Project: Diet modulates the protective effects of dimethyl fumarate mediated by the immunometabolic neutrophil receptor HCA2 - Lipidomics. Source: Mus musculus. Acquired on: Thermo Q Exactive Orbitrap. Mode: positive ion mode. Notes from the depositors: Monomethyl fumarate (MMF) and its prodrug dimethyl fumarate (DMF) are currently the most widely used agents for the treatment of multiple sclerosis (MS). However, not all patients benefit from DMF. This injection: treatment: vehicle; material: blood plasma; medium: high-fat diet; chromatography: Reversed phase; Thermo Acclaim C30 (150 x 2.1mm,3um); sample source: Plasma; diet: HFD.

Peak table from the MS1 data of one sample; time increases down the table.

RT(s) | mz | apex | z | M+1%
1104 | 699.533 | 6.7e5 | 1 | 54
1104 | 763.601 | 6.5e5 | 1 | 53
1104 | 535.377 | 6.1e5 | - | -
1104 | 727.564 | 4.9e5 | 1 | 69
1104 | 577.424 | 4.8e5 | 1 | 47
1104 | 591.439 | 4.2e5 | - | -
1104 | 866.714 | 4.0e5 | - | -
1104 | 536.380 | 3.9e5 | - | -
1104 | 545.506 | 3.9e5 | - | -
1104 | 600.557 | 3.5e5 | - | -
1104 | 685.518 | 3.3e5 | 1 | 59
1104 | 509.361 | 3.1e5 | - | -
1104 | 617.454 | 3.1e5 | - | -
1104 | 467.314 | 3.1e5 | - | -
1104 | 441.298 | 2.8e5 | - | -
1104 | 826.668 | 2.7e5 | 1 | 66
1104 | 592.442 | 2.7e5 | - | -
1104 | 523.376 | 2.7e5 | - | -
1104 | 631.469 | 2.6e5 | - | -
1104 | 885.596 | 2.4e5 | - | -
1104 | 589.423 | 2.2e5 | - | -
1104 | 725.549 | 2.0e5 | - | -
1104 | 575.408 | 2.0e5 | - | -
1104 | 1042.813 | 1.9e5 | - | -
1104 | 455.314 | 1.9e5 | - | -
1104 | 696.684 | 1.9e5 | - | -
1106 | 888.706 | 4.8e5 | - | -
1106 | 599.553 | 4.7e5 | - | -
1106 | 893.661 | 3.6e5 | 1 | 55
1106 | 817.506 | 2.0e5 | - | -
1106 | 1170.850 | 1.9e5 | 1 | 93
1106 | 498.901 | 1.9e5 | - | -
1108 | 941.803 | 6.7e5 | 1 | 65
1108 | 1016.804 | 4.2e5 | 1 | 55
1108 | 986.778 | 2.4e5 | 1 | 94
1108 | 989.803 | 2.0e5 | - | -
1111 | 967.819 | 1.5e6 | 1 | 58
1111 | 990.788 | 1.2e6 | 1 | 77
1111 | 1012.769 | 6.9e5 | 1 | 63
1111 | 1034.751 | 4.6e5 | 1 | 69
1111 | 898.725 | 4.0e5 | 1 | 66
1111 | 1007.816 | 3.4e5 | 1 | 60
1111 | 740.521 | 2.6e5 | - | -
1111 | 282.278 | 2.5e5 | - | -
1111 | 444.929 | 2.1e5 | - | -
1113 | 687.568 | 1.2e6 | 1 | 51
1113 | 686.641 | 1.0e6 | 1 | 46
1113 | 908.733 | 6.1e5 | 1 | 61
1113 | 646.649 | 6.0e5 | 1 | 59
1113 | 913.689 | 5.3e5 | - | -
1113 | 664.660 | 2.4e5 | - | -
1113 | 367.335 | 2.0e5 | 1 | 29
1114 | 709.553 | 4.3e5 | 1 | 51
1114 | 822.731 | 2.9e5 | - | -
1114 | 1130.872 | 2.6e5 | - | -
1117 | 890.724 | 9.0e6 | 1 | 62
1117 | 895.679 | 8.1e6 | 1 | 63
1117 | 911.653 | 1.3e6 | 1 | 64
1117 | 910.749 | 7.5e5 | 1 | 61
1117 | 1021.726 | 3.9e5 | 1 | 60
1117 | 932.746 | 2.7e5 | 1 | 52
1118 | 966.758 | 1.1e6 | 1 | 71
1118 | 971.710 | 1.1e6 | 1 | 70
1118 | 915.703 | 7.9e5 | 1 | 40
1118 | 988.818 | 3.8e5 | 1 | 74
1118 | 1016.768 | 3.3e5 | 1 | 83
1120 | 965.721 | 4.8e5 | - | -
1120 | 960.765 | 4.6e5 | 1 | 71
1120 | 945.695 | 2.8e5 | 1 | 65
1120 | 940.742 | 2.5e5 | 1 | 68
1121 | 743.616 | 1.6e6 | 1 | 51
1121 | 738.661 | 1.3e6 | 1 | 48
1121 | 717.601 | 1.0e6 | 1 | 48
1121 | 712.645 | 7.1e5 | 1 | 48
1121 | 1143.370 | 5.5e5 | 1 | 99
1121 | 521.457 | 3.9e5 | 1 | 36
1121 | 919.741 | 2.8e5 | 1 | 55
1121 | 495.441 | 2.3e5 | 1 | 34
1121 | 993.842 | 2.2e5 | 1 | 77
1123 | 685.553 | 9.0e5 | 1 | 48
1123 | 1276.355 | 5.3e5 | 1 | 118
1123 | 1142.369 | 4.7e5 | - | -
1123 | 814.692 | 3.5e5 | - | -
1123 | 861.637 | 3.5e5 | 1 | 62
1123 | 819.649 | 3.2e5 | 1 | 56
1125 | 845.663 | 2.9e6 | 1 | 54
1125 | 840.708 | 2.6e6 | 1 | 62
1125 | 737.585 | 3.7e5 | 1 | 58
1125 | 919.680 | 2.3e5 | 1 | 67
1126 | 659.595 | 1.2e6 | 1 | 45
1126 | 685.611 | 7.7e5 | 1 | 49
1126 | 831.626 | 5.3e5 | 1 | 69
1126 | 826.671 | 2.8e5 | 1 | 61
1126 | 809.645 | 2.2e5 | 1 | 50
1128 | 1016.807 | 3.3e5 | 1 | 64
1130 | 884.735 | 3.6e5 | 1 | 59
1130 | 889.692 | 3.4e5 | - | -
1130 | 863.675 | 2.3e5 | 1 | 43
1131 | 769.631 | 6.8e5 | 1 | 53
1131 | 658.646 | 4.8e5 | 1 | 43
1131 | 713.581 | 2.5e5 | 1 | 59
1133 | 790.691 | 1.1e6 | 1 | 55
1133 | 795.646 | 1.0e6 | 1 | 51
1133 | 636.664 | 9.9e5 | 1 | 51
1133 | 633.578 | 9.5e5 | 1 | 44
1133 | 764.676 | 6.3e5 | 1 | 57
1133 | 904.738 | 5.9e5 | 1 | 64
1133 | 909.693 | 4.5e5 | 1 | 67
1133 | 1156.887 | 4.2e5 | 1 | 84
1133 | 1034.792 | 3.1e5 | 1 | 59
1133 | 619.602 | 2.2e5 | 1 | 50
1133 | 593.586 | 1.9e5 | - | -
1135 | 997.724 | 8.9e6 | 1 | 70
1135 | 866.722 | 7.7e6 | 1 | 61
1135 | 871.677 | 6.4e6 | 1 | 63
1135 | 916.739 | 2.9e6 | 1 | 65
1135 | 921.693 | 2.4e6 | 1 | 63
1135 | 963.682 | 1.7e6 | 1 | 75
1135 | 1013.698 | 1.4e6 | 1 | 65
1135 | 887.652 | 7.9e5 | 1 | 55
1135 | 937.668 | 3.6e5 | 1 | 70
1135 | 984.776 | 3.6e5 | 1 | 55
1135 | 655.505 | 2.6e5 | 1 | 53
1135 | 946.765 | 2.1e5 | - | -
1137 | 709.552 | 2.7e5 | 1 | 41
1139 | 711.624 | 4.9e5 | 1 | 49
1139 | 934.757 | 2.2e5 | 1 | 79
1140 | 816.706 | 6.3e6 | 1 | 57
1140 | 821.662 | 5.4e6 | 1 | 55
1140 | 913.667 | 9.4e5 | 1 | 62
1140 | 837.637 | 5.3e5 | 1 | 59
1140 | 519.440 | 4.4e5 | 1 | 39
1140 | 700.657 | 3.1e5 | 1 | 58
1140 | 1071.883 | 2.4e5 | 1 | 82
1143 | 711.568 | 1.0e6 | 1 | 51
1143 | 1042.814 | 3.1e5 | - | -
1144 | 936.764 | 1.7e6 | 1 | 63
1144 | 941.720 | 1.6e6 | - | -
1144 | 1018.821 | 4.6e5 | 1 | 72
1144 | 580.904 | 2.1e5 | - | -
1144 | 1041.804 | 2.1e5 | - | -
1145 | 1351.371 | 8.2e5 | 1 | 108
1145 | 1350.370 | 5.9e5 | - | -
1145 | 1216.385 | 4.1e5 | 1 | 114
1147 | 1043.820 | 1.9e5 | - | -
1149 | 858.729 | 6.6e5 | 1 | 71
1149 | 1158.901 | 6.4e5 | 1 | 64
1149 | 1106.870 | 4.2e5 | 1 | 72
1149 | 685.609 | 3.2e5 | 1 | 38
1149 | 832.713 | 2.9e5 | 1 | 85
1149 | 1313.664 | 2.5e5 | - | -
1149 | 1245.673 | 2.0e5 | - | -
1149 | 854.721 | 2.0e5 | - | -
1149 | 634.875 | 2.0e5 | - | -
1151 | 989.696 | 5.9e6 | 1 | 70
1151 | 1018.781 | 4.7e6 | 1 | 71
1151 | 939.681 | 4.3e6 | 1 | 68
1151 | 1023.738 | 2.4e6 | 1 | 77
1151 | 1874.440 | 2.3e6 | 1 | 150
1151 | 1010.790 | 2.2e6 | 1 | 61
1151 | 1132.886 | 1.9e6 | 1 | 78
1151 | 735.567 | 1.8e6 | - | -
1151 | 930.752 | 1.7e6 | 1 | 70
1151 | 960.774 | 1.6e6 | 1 | 69
1151 | 623.502 | 1.5e6 | - | -
1151 | 1924.455 | 1.5e6 | 1 | 131
1151 | 1824.424 | 1.5e6 | 1 | 130
1151 | 1009.794 | 1.4e6 | - | -
1151 | 730.611 | 1.2e6 | 1 | 63
1151 | 997.801 | 1.1e6 | - | -
1151 | 935.707 | 9.1e5 | 1 | 60
1151 | 1041.711 | 7.1e5 | 1 | 65
1151 | 621.486 | 6.0e5 | 1 | 39
1151 | 1848.423 | 2.9e5 | 1 | 128
1151 | 1177.685 | 2.8e5 | 1 | 112
1151 | 758.736 | 2.6e5 | - | -
1151 | 1127.670 | 2.5e5 | 1 | 79
1151 | 1441.993 | 2.4e5 | - | -
1151 | 845.732 | 2.2e5 | - | -
1151 | 1195.658 | 1.9e5 | - | -
1154 | 1039.711 | 3.6e5 | 1 | 46
1154 | 799.679 | 3.3e5 | - | -
1154 | 824.745 | 2.2e5 | - | -
1155 | 687.567 | 7.4e5 | 1 | 48
1155 | 571.471 | 6.3e5 | 1 | 53
1155 | 689.583 | 4.2e5 | 1 | 45
1155 | 1749.398 | 4.0e5 | 1 | 51
1155 | 1020.835 | 3.0e5 | 1 | 56
1155 | 923.805 | 2.9e5 | - | -
1157 | 873.692 | 9.2e6 | 1 | 54
1157 | 897.693 | 9.2e6 | 1 | 60
1157 | 912.764 | 1.8e6 | 1 | 57
1157 | 917.717 | 1.4e6 | - | -
1157 | 913.668 | 1.1e6 | 1 | 53
1157 | 941.684 | 1.1e6 | 1 | 34
1157 | 962.778 | 6.9e5 | - | -
1157 | 1798.409 | 6.2e5 | 1 | 109
1157 | 849.683 | 5.1e5 | - | -
1157 | 851.710 | 4.5e5 | - | -
1157 | 1040.800 | 3.1e5 | - | -
1157 | 863.650 | 2.5e5 | 1 | 71
1157 | 885.693 | 2.3e5 | - | -
1160 | 889.666 | 9.4e5 | 1 | 54
1160 | 736.570 | 9.3e5 | 1 | 31
1160 | 891.704 | 6.3e5 | - | -
1160 | 573.486 | 4.4e5 | - | -
1160 | 876.701 | 4.4e5 | - | -
1160 | 909.763 | 2.0e5 | - | -
1163 | 1850.440 | 1.7e6 | 1 | 152
1163 | 969.831 | 1.4e6 | 1 | 73
1163 | 886.747 | 9.6e5 | 1 | 65
1163 | 1467.003 | 6.6e5 | - | -
1163 | 830.722 | 6.0e5 | - | -
1165 | 647.501 | 6.3e6 | 1 | 48
1165 | 1153.683 | 2.6e6 | 1 | 69
1165 | 1221.671 | 2.0e6 | 1 | 48
1165 | 597.486 | 1.9e6 | 1 | 50
1165 | 1015.810 | 1.1e6 | 1 | 51
1165 | 1425.389 | 1.1e6 | 1 | 115
1165 | 1167.699 | 9.3e5 | - | -
1165 | 1289.659 | 9.2e5 | 1 | 82
1165 | 1358.651 | 8.8e5 | - | -
1165 | 1143.658 | 7.3e5 | - | -
1166 | 985.793 | 7.4e6 | - | -
1166 | 1017.711 | 6.6e6 | 1 | 66
1166 | 1821.489 | 1.8e6 | 1 | 127
1166 | 946.694 | 1.6e6 | - | -
1166 | 1892.431 | 1.3e6 | 1 | 108
1166 | 1034.699 | 1.1e6 | - | -
1166 | 950.626 | 1.1e6 | - | -
1166 | 1014.808 | 1.1e6 | - | -
1166 | 1007.682 | 9.6e5 | - | -
1166 | 1001.834 | 7.1e5 | - | -
1166 | 957.769 | 6.7e5 | - | -
1166 | 1795.467 | 6.6e5 | 1 | 129
1166 | 1235.683 | 6.5e5 | - | -
1166 | 621.487 | 5.7e5 | - | -
1166 | 1009.681 | 5.2e5 | - | -
1166 | 759.570 | 4.5e5 | - | -
1166 | 784.580 | 4.2e5 | - | -
1166 | 607.389 | 3.5e5 | - | -
1168 | 999.737 | 8.3e6 | 1 | 66
1168 | 1926.473 | 1.5e6 | 1 | 145
1168 | 1015.715 | 1.1e6 | 1 | 51
1168 | 1002.741 | 6.9e5 | - | -
1168 | 1357.646 | 5.6e5 | - | -
1171 | 1826.441 | 7.0e6 | 1 | 124
1171 | 1800.426 | 2.6e6 | 1 | 134
1171 | 1775.414 | 1.3e6 | - | -
1171 | 880.737 | 7.4e5 | - | -
1171 | 1073.896 | 7.3e5 | - | -
1174 | 847.677 | 5.7e6 | 1 | 51
1174 | 657.520 | 5.5e6 | - | -
1174 | 766.690 | 4.7e6 | 1 | 67
1174 | 369.350 | 4.3e6 | 1 | 32
1174 | 915.683 | 3.5e6 | 1 | 60
1174 | 771.645 | 1.8e6 | - | -
1174 | 898.764 | 1.5e6 | - | -
1174 | 936.775 | 1.4e6 | - | -
1174 | 938.779 | 1.0e6 | 1 | 45
1174 | 852.713 | 6.7e5 | - | -
1176 | 711.567 | 3.6e6 | 1 | 55
1176 | 1776.423 | 2.9e6 | 1 | 122
1176 | 878.729 | 1.8e6 | - | -
1176 | 1750.411 | 1.4e6 | 1 | 121
1178 | 1802.438 | 4.5e6 | 1 | 121
1178 | 932.768 | 4.1e6 | 1 | 67
1178 | 1852.455 | 3.4e6 | 1 | 132
1178 | 706.612 | 2.8e6 | 1 | 39
1178 | 1797.488 | 1.4e6 | 1 | 133
1178 | 1614.303 | 1.1e6 | - | -
1178 | 1902.471 | 1.1e6 | 1 | 111
1178 | 1700.390 | 1.0e6 | 1 | 147
1178 | 911.708 | 5.5e5 | - | -
1181 | 941.697 | 9.3e6 | 1 | 62
1181 | 903.742 | 9.1e6 | 1 | 66
1181 | 991.712 | 7.9e6 | 1 | 68
1181 | 823.677 | 6.7e6 | 1 | 66
1181 | 1873.518 | 4.8e6 | 1 | 138
1181 | 962.790 | 4.8e6 | 1 | 72
1181 | 649.518 | 4.5e6 | 1 | 47
1181 | 958.784 | 4.0e6 | 1 | 76
1181 | 1823.502 | 4.0e6 | 1 | 120
1181 | 1012.807 | 4.0e6 | 1 | 66
1181 | 1928.486 | 3.6e6 | 1 | 178
1181 | 797.661 | 3.6e6 | 1 | 76
1181 | 971.683 | 2.7e6 | - | -
1181 | 961.795 | 2.6e6 | - | -
1181 | 954.760 | 2.6e6 | - | -
1181 | 906.753 | 2.4e6 | 1 | 55
1181 | 1025.753 | 2.2e6 | 1 | 59
1181 | 1011.809 | 2.1e6 | - | -
1181 | 1043.725 | 2.0e6 | 1 | 71
1181 | 1726.410 | 2.0e6 | 1 | 119
1181 | 673.518 | 1.5e6 | 1 | 64
1181 | 1925.538 | 1.4e6 | - | -
1181 | 519.439 | 1.4e6 | - | -
1181 | 521.455 | 1.3e6 | 1 | 53
1181 | 1848.507 | 1.2e6 | - | -
1181 | 1197.674 | 1.2e6 | - | -
1181 | 1129.685 | 1.1e6 | 1 | 100
1181 | 937.723 | 1.1e6 | 1 | 56
1181 | 1179.699 | 1.1e6 | - | -
1181 | 495.439 | 8.8e5 | - | -
1181 | 857.740 | 8.8e5 | - | -
1181 | 1265.660 | 5.6e5 | - | -
1181 | 984.684 | 4.1e5 | - | -
1183 | 1020.798 | 8.0e6 | 1 | 81
1183 | 863.689 | 5.9e6 | 1 | 52
1183 | 979.751 | 1.1e6 | - | -
1183 | 964.744 | 9.1e5 | - | -
1183 | 1047.817 | 7.2e5 | - | -
1183 | 545.455 | 7.0e5 | - | -
1183 | 963.739 | 6.2e5 | - | -
1183 | 760.583 | 4.4e5 | - | -
1186 | 547.471 | 4.7e6 | 1 | 36
1186 | 1752.424 | 3.9e6 | 1 | 126
1186 | 885.670 | 3.5e6 | 1 | 67
1186 | 1904.485 | 1.3e6 | 1 | 127
1186 | 1677.397 | 1.3e6 | - | -
1186 | 1748.472 | 1.2e6 | - | -
1186 | 1469.016 | 8.2e5 | - | -
1189 | 1778.437 | 6.2e6 | 1 | 117
1189 | 853.726 | 5.1e6 | - | -
1189 | 891.681 | 3.0e6 | 1 | 62
1189 | 1702.407 | 2.2e6 | - | -
1189 | 827.712 | 1.8e6 | 1 | 48
1189 | 1773.486 | 1.7e6 | 1 | 108
1189 | 874.765 | 1.7e6 | - | -
1189 | 1704.417 | 1.6e6 | - | -
1189 | 856.737 | 9.4e5 | - | -
1189 | 865.662 | 7.6e5 | - | -
1189 | 1495.034 | 6.4e5 | 1 | 73
1192 | 1728.425 | 4.2e6 | 1 | 120
1192 | 1749.485 | 2.2e6 | - | -
1192 | 571.470 | 1.5e6 | - | -
1192 | 1723.468 | 1.1e6 | - | -
1195 | 908.768 | 6.7e6 | 1 | 67
1195 | 917.697 | 5.6e6 | - | -
1195 | 882.753 | 5.6e6 | 1 | 59
1195 | 682.612 | 2.6e6 | - | -
1195 | 939.796 | 1.8e6 | - | -
1195 | 913.722 | 1.3e6 | 1 | 87
1195 | 914.778 | 1.2e6 | 1 | 62
1195 | 887.709 | 1.1e6 | 1 | 66
1195 | 1017.727 | 9.1e5 | - | -
1195 | 984.798 | 7.4e5 | - | -
1195 | 888.763 | 6.9e5 | 1 | 78
1195 | 811.603 | 6.2e5 | - | -
1197 | 1027.771 | 2.8e6 | 1 | 68
1197 | 993.729 | 2.3e6 | 1 | 76
1197 | 1574.426 | 1.1e6 | - | -
1197 | 780.706 | 9.5e5 | 1 | 47
1197 | 1161.922 | 5.8e5 | - | -
1197 | 383.329 | 3.4e5 | - | -
1200 | 1875.533 | 9.6e6 | 1 | 122
1200 | 988.806 | 9.0e6 | 1 | 48
1200 | 987.810 | 6.0e6 | - | -
1200 | 1825.517 | 5.0e6 | 1 | 131
1200 | 1019.727 | 4.3e6 | 1 | 64
1200 | 1906.503 | 3.9e6 | 1 | 119
1200 | 931.765 | 2.6e6 | - | -
1200 | 1901.555 | 2.3e6 | 1 | 92
1200 | 1155.701 | 1.9e6 | 1 | 85
1200 | 1014.823 | 1.5e6 | 1 | 56
1200 | 738.601 | 1.1e6 | - | -
1200 | 1017.824 | 1.0e6 | - | -
1200 | 1036.716 | 8.6e5 | - | -
1200 | 1223.689 | 8.2e5 | - | -
1200 | 1010.703 | 6.6e5 | - | -
1203 | 1804.455 | 7.7e6 | 1 | 113
1203 | 1854.466 | 5.2e6 | 1 | 141
1203 | 647.501 | 4.3e6 | 1 | 47
1203 | 597.486 | 3.5e6 | 1 | 50
1203 | 1849.519 | 2.8e6 | 1 | 151
1203 | 832.736 | 2.8e6 | 1 | 55
1203 | 1799.502 | 2.7e6 | 1 | 134
1203 | 854.728 | 2.4e6 | - | -
1205 | 1932.514 | 1.4e6 | 1 | 135
1205 | 806.721 | 1.3e6 | 1 | 69
1208 | 884.769 | 8.1e6 | 1 | 65
1208 | 1075.913 | 3.8e6 | 1 | 75
1208 | 1048.829 | 3.2e6 | 1 | 75
1208 | 889.724 | 2.0e6 | - | -
1211 | 1883.504 | 9.3e6 | 1 | 71
1211 | 1857.491 | 7.4e6 | 1 | 98
1211 | 934.783 | 4.1e6 | - | -
1211 | 1909.517 | 1.8e6 | 1 | 71
1211 | 1013.827 | 1.3e6 | - | -
1211 | 1023.883 | 8.3e5 | - | -
1213 | 943.713 | 7.3e6 | 1 | 75
1213 | 964.806 | 6.7e6 | 1 | 44
1213 | 917.698 | 5.7e6 | - | -
1213 | 1878.553 | 5.5e6 | 1 | 78
1213 | 1852.538 | 4.9e6 | 1 | 106
1213 | 995.729 | 4.5e6 | 1 | 76
1213 | 963.810 | 4.1e6 | - | -
1213 | 960.799 | 3.9e6 | 1 | 76
1213 | 897.865 | 3.5e6 | - | -
1213 | 897.699 | 2.9e6 | - | -
